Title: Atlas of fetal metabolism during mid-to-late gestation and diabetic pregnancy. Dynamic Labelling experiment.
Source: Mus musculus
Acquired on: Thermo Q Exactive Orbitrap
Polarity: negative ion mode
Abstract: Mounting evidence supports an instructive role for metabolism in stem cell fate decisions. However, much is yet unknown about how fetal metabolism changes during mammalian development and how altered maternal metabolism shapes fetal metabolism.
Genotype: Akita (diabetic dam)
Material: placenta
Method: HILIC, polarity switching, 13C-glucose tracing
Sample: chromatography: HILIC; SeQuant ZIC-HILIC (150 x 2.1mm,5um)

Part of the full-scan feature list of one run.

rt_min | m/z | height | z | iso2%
4.57 | 220.1176 | 2.1e4 | - | -
4.57 | 345.0201 | 1.9e4 | - | -
4.57 | 205.1583 | 1.7e4 | - | -
4.57 | 336.3255 | 1.5e4 | - | -
4.62 | 305.0279 | 1.6e5 | 1 | -
4.62 | 267.0574 | 9.6e4 | - | -
4.62 | 130.0817 | 9.4e4 | - | -
4.62 | 267.0604 | 9.1e4 | - | -
4.62 | 225.0979 | 8.4e4 | - | -
4.62 | 322.0586 | 6.6e4 | - | -
4.62 | 470.1869 | 5.7e4 | - | -
4.62 | 113.0341 | 5.6e4 | - | -
4.62 | 307.1035 | 5.4e4 | - | -
4.62 | 351.0542 | 3.9e4 | - | -
4.62 | 478.1588 | 3.5e4 | - | -
4.62 | 535.1511 | 3.5e4 | - | -
4.62 | 492.1690 | 3.4e4 | - | -
4.62 | 157.0239 | 3.1e4 | - | -
4.62 | 338.0467 | 2.1e4 | - | -
4.62 | 404.1654 | 2.0e4 | - | -
4.62 | 158.9685 | 1.9e4 | - | -
4.62 | 199.0362 | 1.9e4 | - | -
4.62 | 134.0213 | 1.6e4 | - | -
4.62 | 296.2580 | 1.4e4 | - | -
4.62 | 146.9858 | 1.4e4 | - | -
4.62 | 291.1987 | 1.3e4 | - | -
4.67 | 259.1287 | 1.7e5 | 1 | -
4.67 | 268.0695 | 1.4e5 | - | -
4.67 | 160.0963 | 1.2e5 | - | -
4.67 | 270.0825 | 1.1e5 | 1 | 21
4.67 | 264.1076 | 9.2e4 | - | -
4.67 | 281.0877 | 8.7e4 | - | -
4.67 | 158.1170 | 7.8e4 | - | -
4.67 | 192.0321 | 5.3e4 | - | -
4.67 | 293.1131 | 5.0e4 | - | -
4.67 | 316.0648 | 3.1e4 | - | -
4.67 | 348.0897 | 2.9e4 | - | -
4.67 | 189.0753 | 2.6e4 | - | -
4.67 | 116.0640 | 2.4e4 | - | -
4.67 | 178.0529 | 2.3e4 | - | -
4.67 | 173.0441 | 2.3e4 | - | -
4.67 | 364.0637 | 2.2e4 | - | -
4.67 | 155.1061 | 2.1e4 | - | -
4.67 | 294.1777 | 1.9e4 | - | -
4.67 | 233.0766 | 1.8e4 | - | -
4.67 | 269.2110 | 1.7e4 | - | -
4.67 | 215.0911 | 1.6e4 | - | -
4.72 | 144.9738 | 1.9e5 | - | -
4.72 | 202.1070 | 1.8e5 | 1 | 12
4.72 | 384.1507 | 1.4e5 | 1 | -
4.72 | 422.1064 | 1.2e5 | 1 | -
4.72 | 116.0744 | 7.1e4 | - | -
4.72 | 187.0834 | 6.3e4 | - | -
4.72 | 419.0617 | 5.9e4 | - | -
4.72 | 134.0806 | 5.1e4 | - | -
4.72 | 139.0054 | 4.9e4 | - | -
4.72 | 304.1026 | 4.4e4 | - | -
4.72 | 117.0672 | 3.8e4 | - | -
4.72 | 249.0456 | 3.2e4 | - | -
4.72 | 267.0915 | 3.1e4 | - | -
4.72 | 200.1026 | 3.0e4 | - | -
4.72 | 156.0653 | 3.0e4 | - | -
4.72 | 279.0975 | 2.9e4 | - | -
4.72 | 381.1861 | 2.5e4 | - | -
4.72 | 212.0581 | 2.5e4 | - | -
4.72 | 165.0754 | 2.5e4 | - | -
4.72 | 455.0825 | 2.0e4 | - | -
4.72 | 170.0807 | 2.0e4 | - | -
4.72 | 162.0756 | 2.0e4 | - | -
4.72 | 174.0756 | 1.8e4 | - | -
4.72 | 297.2421 | 1.8e4 | - | -
4.72 | 201.0754 | 1.8e4 | - | -
4.72 | 752.3490 | 1.8e4 | - | -
4.72 | 307.1650 | 1.8e4 | - | -
4.72 | 183.1010 | 1.1e4 | - | -
4.72 | 100.0025 | 1.0e4 | - | -
4.77 | 320.1600 | 1.9e5 | 1 | -
4.77 | 171.0759 | 1.5e5 | - | -
4.77 | 171.0646 | 1.3e5 | - | -
4.77 | 160.0598 | 1.1e5 | - | -
4.77 | 127.0748 | 8.8e4 | - | -
4.77 | 142.0646 | 7.2e4 | - | -
4.77 | 301.0417 | 6.7e4 | - | -
4.77 | 140.0700 | 5.9e4 | - | -
4.77 | 141.0653 | 5.4e4 | - | -
4.77 | 128.0701 | 4.7e4 | - | -
4.77 | 159.0911 | 4.5e4 | - | -
4.77 | 763.4636 | 4.1e4 | - | -
4.77 | 157.0966 | 3.8e4 | - | -
4.77 | 317.1313 | 3.7e4 | - | -
4.77 | 134.9715 | 3.4e4 | - | -
4.77 | 646.3850 | 3.4e4 | - | -
4.77 | 730.3669 | 3.3e4 | - | -
4.77 | 613.2881 | 3.2e4 | - | -
4.77 | 437.0724 | 3.1e4 | - | -
4.77 | 281.0296 | 3.1e4 | - | -
4.77 | 204.0784 | 3.1e4 | - | -
4.77 | 211.0822 | 2.7e4 | - | -
4.77 | 220.0814 | 2.5e4 | - | -
4.77 | 265.0557 | 2.3e4 | - | -
4.77 | 262.0533 | 2.2e4 | - | -
4.77 | 158.0594 | 2.2e4 | - | -
4.77 | 211.1073 | 2.2e4 | - | -
4.77 | 199.0960 | 2.1e4 | - | -
4.77 | 143.0445 | 2.1e4 | - | -
4.77 | 188.0913 | 2.1e4 | - | -
4.77 | 414.1683 | 2.0e4 | - | -
4.77 | 236.1040 | 1.9e4 | - | -
4.77 | 228.0976 | 1.9e4 | - | -
4.77 | 196.0552 | 1.9e4 | - | -
4.77 | 326.1862 | 1.7e4 | - | -
4.77 | 312.0903 | 1.7e4 | - | -
4.77 | 207.0493 | 1.6e4 | - | -
4.77 | 332.0390 | 1.6e4 | - | -
4.77 | 144.1095 | 1.6e4 | - | -
4.77 | 190.0706 | 1.5e4 | - | -
4.77 | 768.3231 | 1.5e4 | - | -
4.77 | 125.0955 | 1.5e4 | - | -
4.77 | 199.1324 | 1.5e4 | - | -
4.77 | 283.1319 | 1.4e4 | - | -
4.77 | 496.2099 | 1.4e4 | - | -
4.83 | 253.0180 | 2.0e5 | - | -
4.83 | 196.0270 | 1.7e5 | - | -
4.83 | 81.0443 | 1.4e5 | - | -
4.83 | 118.0493 | 1.1e5 | - | -
4.83 | 116.0656 | 7.6e4 | - | -
4.83 | 116.0663 | 7.5e4 | - | -
4.83 | 198.9903 | 7.2e4 | - | -
4.83 | 125.0340 | 6.9e4 | - | -
4.83 | 86.0232 | 6.7e4 | - | -
4.83 | 357.1239 | 6.5e4 | - | -
4.83 | 181.0351 | 5.5e4 | - | -
4.83 | 434.2099 | 4.4e4 | - | -
4.83 | 168.0398 | 4.4e4 | - | -
4.83 | 443.1220 | 4.4e4 | - | -
4.83 | 113.0228 | 4.1e4 | - | -
4.83 | 880.5426 | 3.8e4 | - | -
4.83 | 295.1495 | 3.8e4 | - | -
4.83 | 154.0605 | 3.7e4 | - | -
4.83 | 235.0073 | 3.5e4 | - | -
4.83 | 847.4456 | 3.5e4 | - | -
4.83 | 267.0335 | 3.5e4 | - | -
4.83 | 116.0751 | 3.4e4 | - | -
4.83 | 222.0345 | 3.3e4 | - | -
4.83 | 529.3062 | 3.2e4 | - | -
4.83 | 156.0626 | 3.2e4 | - | -
4.83 | 127.0497 | 3.2e4 | - | -
4.83 | 201.0865 | 2.6e4 | - | -
4.83 | 192.1013 | 2.5e4 | - | -
4.83 | 127.9710 | 2.3e4 | - | -
4.83 | 863.4189 | 2.3e4 | - | -
4.83 | 124.0058 | 2.3e4 | - | -
4.83 | 518.1916 | 2.3e4 | - | -
4.83 | 150.0214 | 2.3e4 | - | -
4.83 | 551.2881 | 2.2e4 | - | -
4.83 | 116.9329 | 2.0e4 | - | -
4.83 | 184.1074 | 1.9e4 | - | -
4.83 | 635.2698 | 1.9e4 | - | -
4.83 | 226.1071 | 1.9e4 | - | -
4.83 | 215.0545 | 1.8e4 | - | -
4.83 | 240.1421 | 1.8e4 | - | -
4.83 | 172.0963 | 1.8e4 | - | -
4.83 | 668.3671 | 1.7e4 | - | -
4.83 | 174.9762 | 1.6e4 | - | -
4.83 | 262.1437 | 1.5e4 | - | -
4.83 | 170.0937 | 1.4e4 | - | -
4.83 | 111.0548 | 1.4e4 | - | -
4.83 | 265.0772 | 1.4e4 | - | -
4.83 | 227.0912 | 1.4e4 | - | -
4.83 | 271.2266 | 1.3e4 | - | -
4.83 | 269.1017 | 1.3e4 | - | -
4.83 | 101.0705 | 1.3e4 | - | -
4.83 | 250.0356 | 1.3e4 | - | -
4.87 | 433.1917 | 1.1e5 | 1 | -
4.87 | 300.0091 | 6.7e4 | - | -
4.87 | 240.0452 | 6.4e4 | - | -
4.87 | 417.0873 | 5.8e4 | - | -
4.87 | 373.0975 | 4.8e4 | - | -
4.87 | 252.0216 | 4.7e4 | - | -
4.87 | 151.0181 | 4.4e4 | - | -
4.87 | 284.0350 | 3.9e4 | - | -
4.87 | 401.1134 | 3.4e4 | - | -
4.87 | 512.1836 | 3.2e4 | - | -
4.87 | 238.0086 | 2.8e4 | - | -
4.87 | 319.1493 | 2.7e4 | - | -
4.87 | 746.3410 | 2.7e4 | - | -
4.87 | 651.2445 | 2.5e4 | - | -
4.87 | 629.2618 | 2.3e4 | - | -
4.87 | 534.1658 | 2.2e4 | - | -
4.87 | 199.0598 | 2.1e4 | - | -
4.87 | 187.0598 | 1.9e4 | - | -
4.87 | 306.0751 | 1.9e4 | - | -
4.87 | 242.1132 | 1.7e4 | - | -
4.87 | 99.0184 | 1.7e4 | - | -
4.87 | 151.0327 | 1.6e4 | - | -
4.87 | 155.0697 | 1.4e4 | - | -
4.87 | 91.0297 | 1.3e4 | - | -
4.87 | 130.9295 | 1.0e4 | - | -
4.92 | 108.0187 | 1.0e5 | - | -
4.92 | 152.0215 | 9.3e4 | - | -
